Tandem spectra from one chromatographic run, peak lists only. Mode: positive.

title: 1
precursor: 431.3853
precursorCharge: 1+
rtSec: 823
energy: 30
peak_mz: [81.0699,83.0855,95.0857,135.8788,161.0683,179.8445,190.2228,197.1394,197.1600,294.2758,361.0387]
h: [53,34,39,33,33,38,29,60,100,36,41]

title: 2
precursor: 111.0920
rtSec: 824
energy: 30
peak_mz: [70.0653,111.0919]
h: [20,100]

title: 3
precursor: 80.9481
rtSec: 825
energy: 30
peak_mz: [54.0344,80.9481]
h: [26,100]

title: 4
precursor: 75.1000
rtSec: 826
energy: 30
peak_mz: [75.0999]
h: [100]

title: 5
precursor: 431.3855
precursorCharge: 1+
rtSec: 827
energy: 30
peak_mz: [81.0703,95.0852,118.1498,175.1504,318.9712]
h: [100,90,63,66,66]

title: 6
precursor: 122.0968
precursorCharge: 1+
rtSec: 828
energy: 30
peak_mz: [79.0544,122.0968]
h: [1,100]

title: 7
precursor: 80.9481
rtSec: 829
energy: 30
peak_mz: [51.9279,54.9538,80.9480]
h: [15,14,100]

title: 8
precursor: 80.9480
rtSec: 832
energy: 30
peak_mz: [54.0345,66.0674,78.8937,79.0543,80.9482]
h: [21,15,14,22,100]

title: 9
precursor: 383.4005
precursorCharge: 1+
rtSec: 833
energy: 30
peak_mz: [107.9498,148.1814,190.8287,314.2004]
h: [71,100,79,70]

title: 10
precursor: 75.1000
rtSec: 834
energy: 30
peak_mz: [60.0894,66.7960,75.0999]
h: [1,1,100]

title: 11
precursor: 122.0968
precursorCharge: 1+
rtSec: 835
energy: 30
peak_mz: [79.0545,122.0968]
h: [1,100]

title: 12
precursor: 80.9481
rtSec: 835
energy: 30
peak_mz: [54.0342,65.9940,80.9479]
h: [29,27,100]

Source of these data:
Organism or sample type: Homo sapiens
Mass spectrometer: Thermo Q Exactive Plus Orbitrap
Study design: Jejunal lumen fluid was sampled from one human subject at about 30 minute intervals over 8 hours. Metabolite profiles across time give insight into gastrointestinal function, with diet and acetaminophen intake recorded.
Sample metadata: material: jejunum lumen supernatant; method: HILIC, positive mode; time: time point 6; factor: Time point 6
Data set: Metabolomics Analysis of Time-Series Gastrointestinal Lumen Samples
